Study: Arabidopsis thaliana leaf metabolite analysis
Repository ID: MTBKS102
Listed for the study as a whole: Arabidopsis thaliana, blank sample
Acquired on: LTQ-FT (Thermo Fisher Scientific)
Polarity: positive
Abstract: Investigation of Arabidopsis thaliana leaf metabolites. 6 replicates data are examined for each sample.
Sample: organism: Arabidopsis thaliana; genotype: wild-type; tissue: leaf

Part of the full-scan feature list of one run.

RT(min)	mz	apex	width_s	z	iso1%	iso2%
15.17	810.387	6.8e3	30	-	-	-
15.25	309.004	8.1e3	31	-	-	-
15.25	309.993	5.7e3	28	-	-	-
15.26	1146.754	1.2e4	57	1	59	-
15.28	376.042	1.2e4	15	-	-	-
15.29	236.184	1.9e4	21	-	-	-
15.32	810.886	5.5e3	8	-	-	-
15.32	307.996	4.9e3	18	-	-	-
15.43	811.919	1.6e4	28	-	-	-
15.43	378.039	1.0e4	11	-	-	-
15.43	611.287	9.7e3	21	-	-	-
15.45	236.184	2.1e4	13	-	-	-
15.48	309.999	4.5e4	5	-	-	-
15.48	235.182	2.0e4	5	-	-	-
15.51	607.264	8.5e3	26	-	-	-
15.52	311.995	2.1e4	54	-	-	-
15.54	451.039	1.7e4	7	-	-	-
15.55	432.114	3.4e4	8	-	-	-
15.55	467.012	2.0e4	5	-	-	-
15.55	1140.655	2.0e4	30	-	-	-
15.55	478.192	1.3e4	6	-	-	-
15.57	1101.638	9.4e3	6	-	-	-
15.63	385.106	2.7e4	7	-	-	-
15.66	810.386	6.9e3	36	-	-	-
15.68	372.130	1.4e4	7	-	-	-
15.68	267.097	1.0e4	7	-	-	-
15.74	226.071	3.3e4	18	-	-	-
15.74	226.070	1.2e4	17	-	-	-
15.74	378.039	9.1e3	23	-	-	-
15.80	249.206	1.6e4	8	-	-	-
15.83	376.042	1.1e4	18	-	-	-
15.85	438.118	2.2e4	27	-	-	-
15.88	953.430	1.2e4	4	-	-	-
15.88	810.887	6.4e3	17	-	-	-
15.91	249.206	1.8e4	11	-	-	-
15.91	540.612	1.0e4	22	-	-	-
15.97	953.437	1.1e4	6	-	-	-
15.97	311.001	6.5e3	6	-	-	-
15.99	236.184	1.9e4	13	-	-	-
16.00	609.263	6.6e3	54	-	-	-
16.06	607.265	6.4e3	6	-	-	-
16.09	811.919	1.6e4	26	-	-	-
16.09	1146.753	1.3e4	37	-	-	-
16.14	342.116	1.2e4	9	-	-	-
16.15	236.184	2.0e4	13	-	-	-
16.15	249.206	1.9e4	9	-	-	-
16.15	1102.628	4.1e3	8	-	-	-
16.17	1139.652	2.6e4	9	-	-	-
16.17	378.028	4.1e3	7	-	-	-
16.22	249.206	1.8e4	7	-	-	-
16.23	236.184	1.8e4	8	-	-	-
16.26	249.206	1.7e4	6	-	-	-
16.35	309.004	8.6e3	14	-	-	-
16.35	236.185	6.4e3	7	-	-	-
16.35	1104.706	6.4e3	24	-	-	-
16.37	236.184	2.0e4	11	-	-	-
16.37	609.294	1.3e4	5	-	-	-
16.37	611.287	8.9e3	16	-	-	-
16.37	821.405	8.9e3	11	-	-	-
16.43	311.995	1.8e4	19	-	-	-
16.49	1140.657	1.0e4	7	-	-	-
16.51	1101.644	7.2e3	46	-	-	-
16.52	236.184	2.1e4	7	-	-	-
16.54	249.206	1.9e4	9	-	-	-
16.55	309.998	4.6e4	9	-	-	-
16.59	810.888	5.4e3	26	-	-	-
16.62	540.613	7.7e3	8	-	-	-
16.63	236.184	2.0e4	6	-	-	-
16.63	311.001	1.2e4	8	-	-	-
16.63	1104.706	5.8e3	4	-	-	-
16.65	311.995	1.8e4	23	-	-	-
16.69	378.039	9.9e3	6	-	-	-
16.74	810.887	4.4e3	6	-	-	-
16.79	609.264	6.9e3	25	-	-	-
16.80	249.206	1.8e4	12	-	-	-
16.83	566.060	8.3e3	6	-	-	-
16.85	310.000	9.6e3	5	-	-	-
16.86	1146.752	1.1e4	32	1	73	-
16.97	240.050	1.3e4	7	-	-	-
16.97	376.042	1.1e4	6	-	-	-
17.00	378.028	5.6e3	20	-	-	-
17.02	236.184	1.8e4	9	-	-	-
17.02	611.287	8.8e3	18	-	-	-
17.03	240.050	2.1e4	6	-	-	-
17.03	953.442	1.3e4	7	-	-	-
17.03	1124.627	1.3e4	22	-	-	-
17.08	236.184	1.9e4	10	-	-	-
17.08	249.206	1.7e4	17	-	-	-
17.10	378.039	1.1e4	8	-	-	-
17.10	1101.643	7.2e3	12	-	-	-
17.10	607.265	6.8e3	5	-	-	-
17.11	379.038	1.2e4	21	-	-	-
17.11	540.612	9.6e3	7	-	-	-
17.14	384.115	2.2e4	6	-	-	-
17.19	376.031	5.1e3	8	-	-	-
17.23	271.188	1.3e4	52	-	-	-
17.28	249.206	1.9e4	18	-	-	-
17.28	1140.654	9.5e3	12	-	-	-
17.29	1146.752	9.1e3	16	-	-	-
17.36	607.264	7.4e3	6	-	-	-
17.36	810.888	6.5e3	19	-	-	-
17.37	235.177	1.3e4	29	-	-	-
17.42	811.441	6.1e3	12	-	-	-
17.43	236.184	1.9e4	6	-	-	-
17.45	415.117	4.2e4	14	-	-	-
17.45	1101.643	8.2e3	6	-	-	-
17.49	376.031	6.0e3	10	-	-	-
17.51	235.184	5.0e3	7	-	-	-
17.52	249.206	1.7e4	16	-	-	-
17.52	416.121	1.3e4	7	-	-	-
17.57	376.041	1.3e4	26	-	-	-
17.57	611.287	7.9e3	20	-	-	-
17.63	308.003	1.2e4	18	-	-	-
17.63	311.001	1.0e4	11	-	-	-
17.66	1146.755	1.3e4	17	-	-	-
17.68	307.996	5.2e3	11	-	-	-
17.74	236.184	2.7e4	18	-	-	-
17.76	432.245	2.9e4	7	-	-	-
17.80	811.919	1.7e4	44	-	-	-
17.82	668.341	3.9e4	9	-	-	-
17.83	556.952	4.5e4	14	-	-	-
17.83	1112.897	1.4e4	15	-	-	-
17.83	1146.756	1.2e4	5	-	-	-
17.83	376.032	6.4e3	8	-	-	-
17.83	1101.644	6.3e3	5	-	-	-
17.85	834.423	2.2e4	8	2	101	-
17.85	1125.631	6.5e3	7	-	-	-
17.86	378.039	1.1e4	12	-	-	-
17.88	556.618	4.0e4	9	2	77	-
17.88	834.673	3.1e4	12	-	-	-
17.88	557.286	1.9e4	13	-	-	-
17.89	667.940	4.3e4	15	-	-	-
17.89	667.740	3.3e4	12	-	-	-
17.95	249.206	1.8e4	15	-	-	-
17.95	611.287	1.1e4	10	-	-	-
18.02	249.206	1.7e4	19	-	-	-
18.03	810.889	6.2e3	7	-	-	-
18.08	1124.626	1.6e4	37	-	-	-
18.11	1125.718	6.2e3	5	-	-	-
18.12	307.996	4.7e3	16	-	-	-
18.14	314.181	3.0e4	8	-	-	-
18.14	1146.753	2.0e4	24	1	47	-
18.15	319.136	3.9e4	4	-	-	-
18.18	810.888	7.0e3	14	-	-	-
18.21	377.041	1.3e4	23	-	-	-
18.21	310.000	1.3e4	7	-	-	-
18.23	540.613	1.2e4	10	-	-	-
18.23	810.385	1.0e4	17	-	-	-
18.25	308.001	4.5e4	8	-	-	-
18.29	236.184	2.4e4	18	-	-	-
18.29	1140.657	1.2e4	7	-	-	-
18.29	249.207	1.0e4	11	-	-	-
18.31	746.235	1.2e4	12	-	-	-
18.37	518.049	1.4e4	6	-	-	-
18.38	377.041	1.2e4	9	-	-	-
18.40	497.129	2.7e4	9	-	-	-
18.40	502.084	1.7e4	8	-	-	-
18.40	559.076	1.5e4	7	-	-	-
18.40	1088.377	1.2e4	6	-	-	-
18.40	311.001	1.1e4	7	-	-	-
18.40	1050.463	1.0e4	8	-	-	-
18.41	609.264	8.8e3	27	-	-	-
18.41	400.150	8.8e3	12	-	-	-
18.41	309.004	7.8e3	11	-	-	-
18.44	249.206	1.7e4	8	-	-	-
18.44	422.128	5.1e3	7	-	-	-
18.46	1147.759	1.1e4	6	-	-	-
18.48	377.041	1.3e4	26	-	-	-
18.51	236.184	2.4e4	17	-	-	-
18.51	249.206	2.0e4	9	-	-	-
18.64	309.999	4.1e4	8	-	-	-
18.68	355.113	2.2e4	6	-	-	-
18.68	1101.640	6.1e3	8	-	-	-
18.75	379.038	1.4e4	30	-	-	-
18.75	249.207	1.2e4	6	-	-	-
18.78	309.004	9.6e3	24	-	-	-
18.83	311.001	1.2e4	15	-	-	-
18.84	1139.651	1.5e4	25	-	-	-
18.86	1101.642	1.1e4	17	-	-	-
18.86	540.612	1.1e4	7	-	-	-
18.88	1146.752	1.1e4	19	1	101	-
18.88	610.295	5.4e3	14	-	-	-
18.90	271.188	1.4e4	14	-	-	-
18.92	298.097	1.5e4	6	-	-	-
18.97	309.999	3.8e4	9	-	-	-
19.01	596.635	2.4e4	6	-	-	-
19.03	249.206	2.0e4	22	-	-	-
19.03	730.165	8.3e3	4	-	-	-
19.06	1140.661	9.1e3	8	-	-	-
19.07	715.962	2.1e4	17	-	-	-
19.07	893.698	1.8e4	18	-	-	-
19.07	311.001	9.3e3	6	-	-	-
19.12	715.360	4.4e4	24	-	-	-
19.12	893.948	3.8e4	16	-	-	-
19.12	715.159	2.4e4	9	-	-	-
19.12	811.920	1.7e4	9	-	-	-
19.12	377.041	1.3e4	14	-	-	-
19.14	1139.652	2.0e4	10	-	-	-
19.14	894.699	1.7e4	18	-	-	-
19.14	511.402	1.7e4	15	-	-	-
19.15	511.259	2.3e4	8	-	-	-
19.15	596.969	2.0e4	4	-	-	-
19.15	609.264	8.1e3	79	-	-	-
19.17	894.200	3.4e4	18	-	-	-
19.17	894.450	3.1e4	15	-	-	-
19.18	596.134	3.8e4	16	2	91	-
19.20	715.761	3.2e4	20	-	-	-
19.21	1118.760	5.9e3	6	-	-	-
19.24	378.039	9.1e3	10	-	-	-
19.26	715.561	4.2e4	22	-	-	-
19.26	271.188	1.3e4	11	-	-	-
19.27	249.206	1.3e4	8	-	-	-
19.27	1146.753	1.0e4	11	-	-	-
19.27	1124.730	9.7e3	6	-	-	-
19.29	236.184	2.1e4	4	-	-	-
19.33	611.287	6.8e3	4	-	-	-
19.38	1101.642	6.5e3	15	-	-	-
19.41	540.946	1.0e4	11	-	-	-
19.44	249.206	1.8e4	12	-	-	-
19.46	235.182	2.6e4	4	-	-	-
19.47	376.041	1.6e4	14	-	-	-
19.49	311.995	2.4e4	30	-	-	-
19.50	380.032	2.9e4	35	-	-	-
19.52	609.291	1.6e4	11	-	-	-
19.52	810.387	9.2e3	27	-	-	-
19.52	1125.628	7.4e3	14	-	-	-
19.56	377.041	1.4e4	17	-	-	-
19.59	392.148	1.7e4	6	-	-	-
19.64	271.188	1.5e4	36	-	-	-
19.66	249.206	1.7e4	11	-	-	-
19.67	342.176	4.2e4	7	-	-	-
19.67	347.131	2.2e4	8	-	-	-
19.69	1140.654	1.3e4	8	-	-	-
19.69	1147.756	1.2e4	24	-	-	-
19.69	810.888	7.7e3	21	-	-	-
19.70	1101.642	7.2e3	8	-	-	-
19.75	376.031	6.2e3	11	-	-	-
19.76	611.287	1.2e4	14	-	-	-
19.76	307.996	6.5e3	10	-	-	-
19.78	236.184	1.8e4	10	-	-	-
19.78	1104.705	8.9e3	18	-	-	-
19.82	311.995	1.9e4	4	-	-	-
19.87	308.003	1.2e4	11	-	-	-
19.90	609.264	5.9e3	5	-	-	-
19.93	648.134	2.6e4	10	-	-	-
19.95	540.612	1.1e4	16	-	-	-
19.96	236.185	1.3e4	11	-	-	-
19.98	1147.758	8.7e3	10	-	-	-
19.99	249.206	2.3e4	10	-	-	-
20.01	235.182	1.8e4	4	-	-	-
20.04	309.998	4.7e4	5	-	-	-
20.04	311.995	2.3e4	50	-	-	-
20.04	309.004	9.5e3	5	-	-	-
20.05	277.166	2.6e4	7	-	-	-
20.07	249.206	1.5e4	9	-	-	-
20.15	811.919	1.8e4	21	-	-	-
20.15	1140.655	1.1e4	9	-	-	-
20.15	607.264	6.8e3	8	-	-	-
20.15	609.264	6.1e3	15	-	-	-
20.15	610.296	5.9e3	9	-	-	-
20.16	378.039	1.0e4	22	-	-	-
20.18	810.887	7.4e3	23	-	-	-
20.21	611.287	1.1e4	7	-	-	-
20.22	309.004	1.3e4	11	-	-	-
20.22	376.031	7.0e3	21	-	-	-
20.27	1125.629	7.1e3	7	-	-	-
20.31	810.439	8.6e3	5	-	-	-
20.31	1101.644	8.0e3	11	-	-	-
20.33	412.486	2.5e4	6	-	-	-
20.33	412.737	2.1e4	6	-	-	-
20.33	376.041	1.6e4	16	-	-	-
20.34	549.646	2.2e4	5	3	129	-
20.34	823.964	2.0e4	6	-	-	-
20.34	249.207	1.2e4	17	-	-	-
20.39	271.188	1.6e4	11	-	-	-
20.41	1125.633	9.9e3	6	-	-	-
20.44	311.001	1.0e4	28	-	-	-
20.45	953.421	1.6e4	6	-	-	-
20.48	376.032	7.4e3	14	-	-	-
20.51	378.039	1.2e4	18	-	-	-
20.51	376.041	1.0e4	6	-	-	-
20.51	810.387	8.3e3	28	-	-	-
20.54	236.184	2.2e4	13	-	-	-
20.58	540.612	1.1e4	24	-	-	-
20.61	309.998	4.6e4	6	-	-	-
20.61	378.028	4.5e3	6	-	-	-
20.61	1102.648	4.4e3	8	-	-	-
20.64	379.038	1.5e4	14	-	-	-
20.67	236.184	2.1e4	14	-	-	-
20.67	1104.704	1.1e4	28	-	-	-
20.67	1125.629	6.3e3	13	-	-	-
20.71	271.188	1.3e4	14	-	-	-
20.73	249.206	2.1e4	19	-	-	-
20.73	376.042	1.3e4	9	-	-	-
20.74	430.245	2.2e4	5	-	-	-
20.74	430.496	1.5e4	6	-	-	-
20.76	573.659	1.2e4	8	-	-	-
20.80	311.995	2.2e4	14	-	-	-
20.87	249.206	1.6e4	7	-	-	-
20.88	378.039	8.3e3	7	-	-	-
20.90	236.184	2.4e4	18	-	-	-
20.90	1140.656	1.1e4	20	-	-	-
20.90	611.287	8.7e3	27	-	-	-
20.91	810.887	5.6e3	8	-	-	-
20.99	609.264	7.9e3	41	-	-	-
21.00	360.165	1.6e4	5	-	-	-
21.00	311.001	1.1e4	8	-	-	-
21.02	308.002	3.8e4	3	-	-	-
21.05	1124.627	2.1e4	63	-	-	-
21.05	271.188	1.3e4	10	-	-	-
21.10	378.028	6.8e3	10	-	-	-
21.18	236.184	2.9e4	8	-	-	-
21.18	311.001	9.1e3	13	-	-	-
21.19	377.042	1.7e4	9	-	-	-
21.20	610.293	7.0e3	11	-	-	-
21.23	249.206	2.2e4	22	-	-	-
21.25	311.995	2.3e4	45	-	-	-
21.25	1139.651	1.9e4	12	-	-	-
21.25	1146.754	1.9e4	14	1	89	-
21.25	309.004	9.3e3	8	-	-	-
21.28	609.264	7.0e3	7	-	-	-
21.34	235.178	1.4e4	28	-	-	-
21.36	380.032	2.9e4	102	-	-	-
21.37	249.206	1.7e4	16	-	-	-
21.43	271.188	1.3e4	43	-	-	-
21.45	1125.630	1.2e4	29	-	-	-
21.45	235.184	6.6e3	6	-	-	-
21.46	561.194	1.7e4	6	-	-	-
21.46	609.264	1.1e4	8	-	-	-
21.51	556.239	3.6e4	6	-	-	-
21.54	811.920	1.9e4	17	-	-	-
21.54	1102.734	7.3e3	8	-	-	-
21.55	249.206	1.8e4	8	-	-	-
21.55	810.888	5.9e3	6	-	-	-
21.60	376.031	6.2e3	9	-	-	-
21.63	376.042	1.1e4	14	-	-	-
21.75	1147.758	1.4e4	10	-	-	-
21.77	810.386	7.6e3	16	-	-	-
21.83	1120.729	1.9e4	39	-	-	-
21.83	1146.754	1.6e4	18	-	-	-
21.84	415.170	1.6e4	10	-	-	-
21.86	436.143	4.0e4	11	-	-	-
21.86	1058.175	1.6e4	10	-	-	-
21.87	548.038	3.4e4	14	-	-	-
21.87	1040.141	3.3e4	6	-	-	-
21.87	1011.188	2.7e4	8	-	-	-
21.89	1042.203	2.4e4	10	-	-	-
21.90	1056.972	3.3e4	15	2	125	-
21.90	518.096	1.4e4	9	-	-	-
21.93	1103.702	3.8e4	70	-	-	-
21.93	1047.159	1.8e4	12	-	-	-
21.93	532.073	1.7e4	11	-	-	-
21.93	538.083	1.3e4	6	-	-	-
21.93	1029.200	1.2e4	5	-	-	-
21.93	416.168	8.6e3	7	-	-	-
21.95	376.042	1.4e4	32	-	-	-
21.95	1063.132	1.4e4	12	-	-	-
21.97	573.092	2.4e4	12	-	-	-
22.00	1057.974	2.4e4	14	-	-	-
22.00	379.038	1.7e4	15	-	-	-
22.01	1104.705	9.9e3	9	-	-	-
22.07	309.999	4.5e4	3	-	-	-
22.07	607.264	8.9e3	6	-	-	-
22.09	323.074	2.1e4	4	-	-	-
22.09	249.206	1.6e4	7	-	-	-
22.10	318.118	1.8e4	7	-	-	-
22.13	311.001	8.0e3	6	-	-	-
22.13	810.888	6.5e3	9	-	-	-
22.23	540.612	9.4e3	9	-	-	-
22.24	378.028	5.1e3	7	-	-	-
22.26	236.184	2.2e4	12	-	-	-
22.27	1102.645	7.9e3	17	-	-	-
22.29	249.206	1.9e4	23	-	-	-
22.29	953.430	1.6e4	5	-	-	-
22.33	236.184	2.1e4	4	-	-	-
22.33	611.287	1.1e4	6	-	-	-
22.35	384.187	1.1e4	4	-	-	-
22.36	380.032	3.1e4	123	-	-	-
22.38	367.160	1.9e4	7	-	-	-
22.44	1125.631	9.7e3	24	-	-	-
22.48	309.999	4.1e4	5	-	-	-
22.48	1101.643	1.1e4	36	-	-	-
22.55	271.188	1.1e4	10	-	-	-
22.56	309.004	1.3e4	17	-	-	-
22.59	376.042	1.2e4	14	-	-	-
22.62	811.418	4.7e4	77	-	-	-
22.62	702.297	2.8e4	5	-	-	-
22.64	609.264	9.6e3	38	-	-	-
22.65	1126.687	2.7e4	81	-	-	-
22.65	810.886	9.9e3	7	-	-	-
22.67	311.001	6.5e3	8	-	-	-
22.70	757.218	2.2e4	5	-	-	-
22.74	810.387	8.5e3	38	-	-	-
22.76	1102.645	7.2e3	11	-	-	-
22.77	249.087	2.5e4	5	-	-	-
22.77	249.206	2.2e4	22	-	-	-
22.77	379.039	1.5e4	37	-	-	-
22.79	236.184	2.4e4	4	-	-	-
22.80	236.186	6.8e3	10	-	-	-
22.84	249.206	2.0e4	68	-	-	-
